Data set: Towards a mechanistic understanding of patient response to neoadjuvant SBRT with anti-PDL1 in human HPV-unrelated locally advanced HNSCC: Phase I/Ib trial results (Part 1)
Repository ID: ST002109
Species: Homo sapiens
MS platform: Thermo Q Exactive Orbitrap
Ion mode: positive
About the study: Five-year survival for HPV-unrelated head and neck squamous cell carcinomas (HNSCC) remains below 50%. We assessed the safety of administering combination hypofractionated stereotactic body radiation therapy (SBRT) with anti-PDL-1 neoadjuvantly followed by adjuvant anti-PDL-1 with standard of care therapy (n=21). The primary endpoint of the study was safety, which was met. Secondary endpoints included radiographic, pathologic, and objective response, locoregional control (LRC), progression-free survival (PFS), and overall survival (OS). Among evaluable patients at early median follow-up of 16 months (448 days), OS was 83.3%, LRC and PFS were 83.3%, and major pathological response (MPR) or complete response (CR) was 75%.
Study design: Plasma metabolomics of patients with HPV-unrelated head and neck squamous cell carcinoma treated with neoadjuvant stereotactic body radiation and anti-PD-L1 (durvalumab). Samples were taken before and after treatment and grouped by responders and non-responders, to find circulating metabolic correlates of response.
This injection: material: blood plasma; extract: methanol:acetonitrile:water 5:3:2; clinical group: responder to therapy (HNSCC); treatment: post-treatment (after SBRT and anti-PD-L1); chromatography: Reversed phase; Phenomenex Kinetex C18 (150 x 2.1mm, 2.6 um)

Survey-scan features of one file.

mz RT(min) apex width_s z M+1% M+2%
95.086 1.77 9.6e4 2 - - -
573.750 1.77 7.5e4 1 - - -
328.233 1.78 3.1e5 2 - - -
141.091 1.78 3.1e5 3 - - -
241.203 1.78 3.0e5 2 - - -
447.153 1.78 3.0e5 2 - - -
829.821 1.78 2.9e5 2 - - -
737.953 1.78 2.6e5 2 - - -
311.206 1.78 1.8e5 2 - - -
948.365 1.78 1.8e5 2 - - -
300.053 1.78 1.6e5 3 - - -
830.071 1.78 1.5e5 1 - - -
250.165 1.78 1.3e5 2 - - -
193.143 1.78 1.2e5 2 - - -
603.690 1.78 1.1e5 1 - - -
465.127 1.78 1.0e5 4 - - -
453.343 1.78 2.1e5 2 - - -
372.259 1.78 2.0e5 3 - - -
171.138 1.78 1.8e5 3 - - -
663.757 1.78 1.5e5 2 - - -
416.285 1.78 1.5e5 2 - - -
231.123 1.78 1.4e5 3 - - -
211.115 1.78 1.4e5 2 - - -
737.842 1.79 3.3e5 2 - - -
274.092 1.79 2.3e5 3 - - -
118.065 1.79 2.2e5 3 - - -
105.034 1.79 1.9e5 2 - - -
151.075 1.79 1.4e5 4 - - -
453.171 1.79 1.2e5 1 - - -
124.076 1.79 1.2e5 2 - - -
204.087 1.79 1.2e5 4 - - -
284.080 1.79 1.1e5 2 - - -
185.081 1.79 1.0e5 3 - - -
228.123 1.79 9.7e4 1 - - -
251.175 1.79 9.7e4 2 - - -
249.071 1.79 8.9e4 3 - - -
318.957 1.80 3.3e5 5 - - -
144.065 1.80 2.8e5 8 - - -
88.076 1.80 2.4e5 13 - - -
167.070 1.80 2.2e5 3 - - -
102.092 1.80 1.9e5 6 - - -
237.169 1.80 1.8e5 2 - - -
219.122 1.80 1.8e5 12 - - -
292.102 1.80 1.7e5 3 - - -
167.047 1.80 1.7e5 2 - - -
121.029 1.80 1.7e5 3 - - -
137.060 1.80 1.3e5 2 - - -
366.139 1.80 1.3e5 1 - - -
73.066 1.80 1.2e5 3 - - -
70.066 1.80 1.2e5 4 - - -
118.032 1.80 1.2e5 7 - - -
116.107 1.80 1.1e5 13 - - -
186.076 1.80 1.1e5 4 - - -
168.066 1.80 1.0e5 3 - - -
657.232 1.80 9.3e4 3 - - -
281.196 1.80 2.5e5 2 - - -
342.248 1.81 1.8e5 2 - - -
89.507 1.81 1.8e5 8 - - -
185.165 1.81 1.6e5 3 - - -
325.222 1.81 1.1e5 2 - - -
164.067 1.81 1.1e5 13 - - -
140.107 1.81 9.5e4 2 - - -
139.018 1.82 3.0e5 11 - - -
386.274 1.82 2.1e5 2 - - -
156.991 1.82 1.9e5 12 - - -
123.041 1.82 1.9e5 8 - - -
594.748 1.82 1.6e5 2 - - -
430.301 1.82 1.5e5 2 - - -
474.327 1.82 1.3e5 2 - - -
223.988 1.82 1.3e5 10 - - -
211.144 1.82 1.3e5 2 - - -
115.089 1.82 1.2e5 2 - - -
126.092 1.82 1.2e5 4 - - -
195.101 1.82 1.2e5 9 - - -
139.050 1.82 1.1e5 6 - - -
110.522 1.82 9.5e4 2 - - -
637.762 1.82 8.8e4 3 - - -
104.071 1.82 8.7e4 8 - - -
196.017 1.82 8.7e4 2 - - -
99.045 1.82 7.8e4 2 - - -
268.104 1.82 2.5e5 19 - - -
172.133 1.82 2.4e5 2 - - -
158.117 1.82 1.7e5 4 - - -
183.102 1.82 1.3e5 9 - - -
346.009 1.82 1.2e5 10 - - -
97.992 1.82 1.1e5 7 - - -
195.993 1.82 8.1e4 2 - - -
125.986 1.82 7.5e4 2 - - -
613.792 1.83 1.1e5 4 - - -
199.097 1.83 8.1e4 2 - - -
98.513 1.84 1.4e5 3 - - -
111.519 1.84 1.4e5 4 - - -
117.091 1.84 1.1e5 3 - - -
225.112 1.85 2.9e5 4 - - -
251.185 1.85 1.7e5 3 - - -
80.050 1.85 3.0e5 4 - - -
110.060 1.85 2.0e5 19 - - -
112.076 1.85 1.8e5 3 - - -
556.173 1.85 1.5e5 9 - - -
259.117 1.85 1.4e5 3 - - -
513.247 1.85 1.2e5 1 - - -
400.290 1.85 1.2e5 2 - - -
171.101 1.85 1.0e5 10 - - -
143.070 1.85 8.2e4 5 - - -
169.122 1.86 3.5e5 3 - - -
137.132 1.86 3.4e5 3 - - -
328.060 1.86 2.4e5 3 - - -
186.221 1.86 2.4e5 3 - - -
328.084 1.86 2.4e5 4 - - -
587.813 1.86 2.3e5 3 - - -
96.081 1.86 2.3e5 2 - - -
304.175 1.86 2.2e5 10 - - -
205.143 1.86 2.2e5 3 - - -
133.101 1.86 2.0e5 3 - - -
570.787 1.86 1.7e5 2 - - -
665.763 1.86 1.7e5 3 - - -
444.316 1.86 1.7e5 2 - - -
82.066 1.86 1.6e5 9 - - -
123.117 1.86 1.6e5 3 - - -
330.084 1.86 1.5e5 3 - - -
188.092 1.86 1.5e5 2 - - -
181.086 1.86 1.4e5 3 - - -
127.112 1.86 1.4e5 5 - - -
125.096 1.86 1.4e5 6 - - -
166.086 1.86 1.3e5 13 - - -
185.117 1.86 1.3e5 4 - - -
214.144 1.86 1.2e5 3 - - -
482.295 1.86 1.2e5 2 - - -
655.803 1.86 1.2e5 3 - - -
211.133 1.86 1.1e5 4 - - -
312.111 1.86 1.1e5 3 - - -
519.138 1.86 1.0e5 11 - - -
269.211 1.86 1.0e5 4 - - -
193.122 1.86 9.6e4 3 - - -
143.107 1.86 9.5e4 8 - - -
88.040 1.86 9.2e4 3 - - -
213.112 1.86 9.0e4 5 - - -
181.072 1.86 8.9e4 8 - - -
633.808 1.86 7.6e4 4 - - -
295.211 1.86 6.9e4 2 - - -
190.071 1.86 2.4e5 7 - - -
135.080 1.86 1.7e5 4 - - -
846.906 1.86 1.6e5 2 - - -
312.216 1.86 1.1e5 3 - - -
217.105 1.86 1.1e5 4 - - -
225.060 1.86 9.5e4 6 - - -
199.180 1.86 9.5e4 7 - - -
868.887 1.86 9.1e4 2 - - -
87.045 1.86 6.8e4 4 - - -
579.391 1.86 5.6e4 2 - - -
125.071 1.87 1.0e5 10 - - -
267.120 1.87 9.5e4 2 - - -
227.128 1.87 3.4e5 3 - - -
315.143 1.87 3.3e5 3 - - -
327.216 1.87 2.4e5 4 - - -
154.094 1.87 2.3e5 3 - - -
277.102 1.87 2.2e5 3 - - -
507.233 1.87 2.2e5 2 - - -
75.101 1.87 2.2e5 8 - - -
259.154 1.87 2.1e5 2 - - -
398.326 1.87 1.9e5 3 - - -
371.110 1.87 1.9e5 2 - - -
146.060 1.87 1.8e5 4 - - -
81.071 1.87 1.7e5 3 - - -
239.127 1.87 1.6e5 4 - - -
84.067 1.87 1.6e5 3 - - -
199.169 1.87 1.5e5 4 - - -
630.192 1.87 1.4e5 7 - - -
171.076 1.87 1.2e5 10 - - -
264.180 1.87 1.2e5 4 - - -
446.120 1.87 1.2e5 6 - - -
95.086 1.87 1.2e5 3 - - -
750.451 1.87 1.1e5 2 - - -
135.117 1.87 9.2e4 9 - - -
130.159 1.87 9.1e4 8 - - -
149.045 1.87 8.7e4 7 - - -
537.149 1.87 7.7e4 7 - - -
125.060 1.87 6.5e4 2 - - -
130.065 1.87 5.2e4 3 - - -
102.067 1.88 3.0e5 11 - - -
185.059 1.88 1.7e5 3 - - -
366.248 1.88 1.1e5 3 - - -
156.560 1.88 8.6e4 3 - - -
511.358 1.88 6.7e4 7 - - -
208.073 1.88 3.1e5 3 - - -
326.209 1.88 2.1e5 3 - - -
383.712 1.88 1.3e5 1 - - -
269.136 1.88 9.2e4 2 - - -
140.011 1.89 2.8e5 4 - - -
247.154 1.89 2.2e5 3 - - -
115.087 1.89 2.2e5 3 - - -
345.227 1.89 1.7e5 4 - - -
398.193 1.89 1.2e5 6 - - -
299.148 1.89 1.1e5 5 - - -
519.325 1.89 2.0e5 10 - - -
269.099 1.89 9.0e4 2 - - -
83.486 1.90 2.5e5 2 - - -
82.639 1.90 2.5e5 2 - - -
301.164 1.90 1.0e5 3 - - -
790.557 1.90 8.6e4 5 - - -
